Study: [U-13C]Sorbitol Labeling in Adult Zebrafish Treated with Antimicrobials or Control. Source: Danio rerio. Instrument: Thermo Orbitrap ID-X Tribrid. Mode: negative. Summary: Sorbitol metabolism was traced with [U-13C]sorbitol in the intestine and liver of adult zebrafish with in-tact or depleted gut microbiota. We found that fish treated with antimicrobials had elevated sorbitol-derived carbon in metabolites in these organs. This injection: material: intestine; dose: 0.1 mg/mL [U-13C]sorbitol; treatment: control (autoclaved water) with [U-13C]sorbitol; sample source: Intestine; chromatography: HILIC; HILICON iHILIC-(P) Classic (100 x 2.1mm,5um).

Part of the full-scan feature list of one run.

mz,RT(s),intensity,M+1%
112.986,404,2.9e5,-
119.035,405,6.8e5,-
187.092,405,1.9e5,-
220.119,405,1.7e5,4
222.135,407,3.6e5,4
131.035,409,5.2e5,-
112.986,409,2.9e5,-
221.067,411,3.0e5,4
112.986,411,3.0e5,-
119.035,412,6.9e5,-
89.024,412,1.8e5,-
112.986,416,3.1e5,-
89.025,418,1.7e5,-
146.966,419,1.4e5,-
119.035,422,6.8e5,-
89.025,424,2.0e5,-
112.986,424,2.8e5,-
131.035,425,1.2e6,4
141.017,425,5.7e5,-
242.052,427,2.1e5,3
101.025,427,1.4e5,-
131.035,427,1.2e6,-
141.017,427,4.9e5,-
89.025,427,2.7e5,-
123.902,427,1.4e5,1
180.067,429,7.6e5,6
161.046,429,1.6e5,1
143.035,429,1.5e5,3
239.078,430,2.9e5,3
113.025,430,1.4e5,1
101.025,430,1.7e5,1
89.025,431,2.8e5,1
101.025,432,1.5e5,2
131.035,435,8.5e5,-
89.025,435,2.3e5,1
141.017,436,5.3e5,-
119.035,437,6.1e5,2
112.986,437,2.6e5,-
131.035,438,5.7e5,-
123.902,439,1.4e5,-
112.986,440,2.6e5,-
123.902,441,1.5e5,-
119.035,442,6.3e5,-
131.035,442,3.4e5,-
112.986,442,2.5e5,1
119.035,444,6.2e5,-
141.017,444,4.9e5,-
134.895,448,1.5e5,-
141.017,450,4.3e5,-
173.010,450,3.7e5,2
134.895,450,1.4e5,-
217.030,452,7.8e5,-
119.035,453,5.8e5,-
135.030,456,1.4e5,1
134.895,456,1.6e5,3
338.110,457,2.3e5,-
374.087,457,1.5e5,7
239.078,458,2.7e5,2
101.025,458,1.5e5,1
215.033,459,3.2e6,7
89.025,459,2.6e5,1
161.046,459,1.7e5,3
179.057,459,1.1e6,-
101.025,459,1.7e5,1
143.035,460,1.4e5,3
134.895,462,1.5e5,-
89.025,463,2.4e5,-
141.017,464,5.2e5,-
112.986,464,2.8e5,-
119.035,465,6.3e5,-
112.986,467,2.9e5,-
89.025,467,1.8e5,-
155.002,468,1.7e5,-
119.035,468,6.9e5,3
141.017,469,6.2e5,2
112.986,469,3.1e5,-
88.040,470,5.1e5,4
89.025,471,1.7e5,-
88.040,472,2.5e6,1
88.040,474,4.4e6,-
119.035,474,3.8e5,-
130.062,475,2.8e6,4
130.062,477,3.0e6,4
119.035,477,1.8e5,-
89.044,477,1.4e5,3
89.044,479,1.5e5,3
88.040,481,4.3e6,0
141.017,481,4.4e5,-
112.986,483,3.0e5,1
88.041,484,2.6e6,-
119.035,484,4.5e5,1
118.051,484,2.2e5,-
130.063,486,9.0e5,-
135.030,487,5.3e5,1
203.057,488,2.5e5,-
89.025,488,1.4e5,-
112.986,488,3.1e5,-
88.041,489,1.0e6,-
130.062,490,2.3e5,1
118.051,490,1.1e6,3
316.117,490,3.4e5,5
135.030,491,3.0e5,-
119.035,493,6.4e5,0
112.986,494,3.3e5,1
118.051,495,5.8e5,-
155.002,495,1.7e5,-
203.056,496,7.7e5,5
89.025,496,1.5e5,-
119.035,497,6.6e5,-
124.007,497,1.9e5,-
141.017,497,6.6e5,-
167.021,497,3.9e5,2
112.986,497,3.2e5,1
155.002,497,1.6e5,1
124.008,498,7.2e5,-
119.035,498,6.4e5,-
124.008,499,3.3e6,2
167.022,500,2.5e5,-
79.958,501,2.6e5,-
249.023,507,2.6e6,1
124.008,507,2.1e7,0
79.958,507,6.2e5,-
119.036,508,1.6e5,-
125.011,508,4.6e5,-
79.958,509,6.1e5,-
126.003,510,8.9e5,-
79.958,510,4.6e5,-
124.008,514,8.6e6,-
79.958,517,1.9e5,-
119.035,518,4.4e5,-
119.035,521,5.8e5,-
124.007,523,2.1e6,-
112.986,524,3.3e5,-
119.035,525,6.5e5,-
154.063,525,2.5e5,-
89.025,525,1.4e5,-
89.025,526,1.4e5,-
124.008,527,6.8e5,1
154.063,530,2.3e5,3
145.062,530,1.9e6,5
74.025,533,2.2e5,1
239.115,533,1.9e5,5
131.035,534,2.8e5,3
119.035,536,6.8e5,-
112.986,537,3.5e5,-
112.986,539,3.5e5,1
119.035,539,7.4e5,3
155.002,539,1.6e5,-
89.024,539,1.4e5,-
112.986,542,3.6e5,-
119.035,543,7.3e5,0
175.025,544,5.3e5,-
131.046,546,4.7e5,2
131.046,547,4.7e5,2
89.025,547,1.4e5,1
104.035,549,2.9e5,-
175.025,549,1.5e6,6
112.986,553,3.2e5,-
104.035,554,8.5e5,2
119.035,554,6.1e5,-
112.986,554,3.6e5,-
123.902,554,1.7e5,-
89.024,560,1.4e5,-
104.035,560,2.4e5,-
119.035,561,7.5e5,-
112.986,563,3.7e5,-
155.002,563,1.5e5,1
112.986,564,3.8e5,-
89.024,564,1.5e5,-
174.089,569,4.7e5,3
112.986,569,3.5e5,-
131.083,569,2.0e5,2
89.024,570,1.4e5,-
89.025,571,1.4e5,-
179.056,573,2.1e5,3
239.078,574,3.2e5,4
112.986,575,3.5e5,-
214.049,576,3.5e5,3
119.035,578,7.4e5,-
89.025,578,1.4e5,-
346.056,582,1.1e6,10
112.986,582,3.8e5,1
141.017,583,8.2e5,-
119.035,584,7.8e5,3
112.986,584,3.6e5,1
89.024,585,1.5e5,-
119.035,586,8.0e5,3
141.017,587,8.5e5,-
89.024,587,1.4e5,-
119.035,588,7.6e5,-
112.986,589,3.7e5,-
306.077,594,4.2e6,12
324.094,594,5.9e5,7
119.035,595,7.5e5,2
119.035,598,5.6e5,-
78.959,598,1.5e5,-
128.036,599,2.9e5,-
242.081,599,2.8e6,7
168.043,600,1.4e6,2
102.056,600,1.8e5,-
78.959,600,1.5e5,-
146.046,601,4.9e6,6
112.986,601,2.5e5,-
102.056,601,2.1e5,1
146.046,602,4.9e6,0
128.036,603,2.9e5,1
141.017,606,9.3e5,-
146.046,608,2.2e6,-
141.017,608,1.0e6,-
267.073,609,3.7e5,5
119.035,612,6.9e5,3
112.986,613,3.7e5,-
132.030,613,2.2e5,-
89.025,614,1.4e5,-
112.986,615,3.5e5,-
132.030,618,8.1e5,3
119.035,621,6.9e5,-
119.035,624,7.5e5,3
89.024,626,1.4e5,-
112.986,626,4.0e5,-
119.035,629,7.7e5,-
89.025,630,1.4e5,-
112.986,630,3.8e5,1
89.024,632,1.4e5,-
141.017,632,1.5e6,-
119.035,635,7.3e5,-
171.007,639,2.1e6,3
112.986,639,3.6e5,-
78.959,640,1.9e5,-
171.007,641,2.3e6,3
112.986,641,3.6e5,-
117.020,644,5.3e5,-
119.035,646,6.1e5,3
112.986,646,3.7e5,-
323.029,646,2.1e5,4
112.986,647,3.6e5,-
117.020,648,1.5e6,-
73.030,648,1.4e5,-
112.986,649,3.4e5,1
73.030,649,1.5e5,-
171.041,650,3.1e5,3
117.020,652,1.9e6,4
73.030,652,1.7e5,1
119.035,653,5.5e5,-
78.959,653,1.8e5,-
78.959,655,2.6e5,-
73.030,655,1.5e5,-
117.020,658,1.5e6,-
140.012,658,1.3e6,0
78.959,658,4.5e5,-
96.970,659,4.3e5,-
96.970,660,7.1e5,-
78.959,661,6.9e5,-
140.012,661,7.5e5,-
119.035,661,4.7e5,1
112.986,661,3.1e5,-
117.020,662,5.1e5,0
96.970,663,4.5e6,-
78.959,663,1.8e6,-
96.970,664,5.1e6,-
78.959,664,2.0e6,-
141.018,664,7.4e5,-
78.959,665,2.0e6,-
96.970,667,5.7e6,0
78.959,667,2.1e6,0
194.947,667,1.0e6,0
176.937,667,4.1e5,-
292.925,667,2.6e5,0
347.041,668,3.3e5,6
96.970,669,5.5e6,-
96.970,670,5.5e6,-
112.986,671,2.1e5,-
96.970,672,4.7e6,-
78.959,672,1.9e6,-
141.018,672,7.6e5,-
96.970,673,4.4e6,-
78.959,673,1.7e6,-
112.986,674,3.2e5,-
96.970,675,3.0e6,-
96.970,676,2.2e6,-
78.959,676,9.1e5,-
119.035,676,4.8e5,2
78.959,678,8.2e5,-
112.986,679,3.6e5,-
96.970,680,1.4e6,-
119.035,681,6.2e5,2
96.970,682,1.0e6,-
119.035,682,6.3e5,-
78.959,682,4.1e5,-
96.970,684,1.1e6,-
141.017,685,1.5e6,-
119.035,688,6.9e5,-
112.986,688,3.9e5,-
78.959,689,2.2e5,-
119.035,690,7.0e5,-
78.959,691,4.1e5,-
112.986,691,3.8e5,-
78.959,693,3.4e5,-
96.970,694,5.1e5,-
78.959,694,6.0e5,-
147.030,694,2.0e5,1
96.970,695,5.6e5,0
78.959,696,6.5e5,-
96.970,696,5.5e5,0
78.959,697,6.7e5,-
112.986,697,3.6e5,-
147.030,697,1.7e5,3
210.029,697,1.3e6,2
96.970,697,5.5e5,0
192.018,697,1.4e5,-
78.959,698,7.0e5,-
112.986,699,3.4e5,-
78.959,700,5.4e5,-
96.970,702,3.1e5,-
606.075,703,8.4e5,20
302.534,703,5.8e5,19
119.035,704,7.7e5,-
112.986,704,3.4e5,-
78.959,705,1.7e5,-
112.986,705,3.5e5,-
112.986,707,4.0e5,-
119.035,708,7.7e5,2
145.014,708,3.2e5,3
96.970,708,1.9e5,-
96.970,710,1.7e5,-
259.023,711,1.7e5,3
119.035,713,7.6e5,-
112.986,713,4.1e5,-
426.023,713,3.8e5,6
174.957,715,2.2e5,1
119.035,716,7.5e5,3
96.970,716,1.6e5,-
112.986,716,3.9e5,1
141.017,717,1.5e6,-
89.024,717,1.4e5,1
112.986,718,4.1e5,1
163.025,719,1.7e5,-
133.014,723,2.1e6,-
112.986,725,3.3e5,-
133.015,725,3.9e6,-
115.004,725,2.9e5,-
133.014,728,5.6e6,5
115.004,728,4.1e5,2
115.004,730,4.1e5,2
133.014,735,2.9e6,-
112.986,736,3.6e5,-
119.035,737,6.2e5,2
115.004,742,2.9e5,-
115.004,743,3.2e5,1
112.986,743,4.1e5,-
112.986,745,3.9e5,-
119.035,745,7.1e5,0
115.004,745,2.7e5,1
112.986,746,4.2e5,-
119.035,748,7.1e5,-
89.024,749,1.4e5,-
112.986,753,4.2e5,-
119.035,754,7.1e5,-
89.024,754,1.4e5,-
112.986,757,4.0e5,-
141.017,758,1.7e6,4
259.023,759,4.7e5,3
119.035,761,7.6e5,3
112.986,763,4.0e5,-
119.035,766,7.6e5,-
112.986,773,4.2e5,-
119.035,774,7.3e5,-
89.024,775,1.4e5,-
119.035,776,7.5e5,3
112.986,777,4.1e5,-
119.035,778,7.4e5,3
112.986,779,4.0e5,1
174.957,780,3.4e5,0
89.024,785,1.4e5,-
119.035,787,7.4e5,-
259.023,788,1.8e5,3
112.986,789,4.2e5,-
112.986,795,4.1e5,-
156.991,803,1.5e7,4
352.946,803,2.7e5,4
254.969,804,3.8e5,-
119.036,804,5.2e5,-
156.991,805,1.5e7,4
408.868,805,1.6e5,4
310.891,807,1.0e6,-
272.935,807,2.1e5,2
212.913,808,2.0e6,0
119.035,808,7.2e5,-
96.960,808,1.8e5,-
156.994,808,1.5e5,-
96.960,809,3.5e5,-
174.957,810,9.4e6,1
156.948,810,1.0e6,0
350.922,810,1.7e5,-
96.960,813,7.2e5,-
119.035,814,5.9e5,-
294.917,814,3.9e5,1
174.957,815,7.0e6,-
96.960,816,5.6e5,-
142.021,817,5.0e5,-
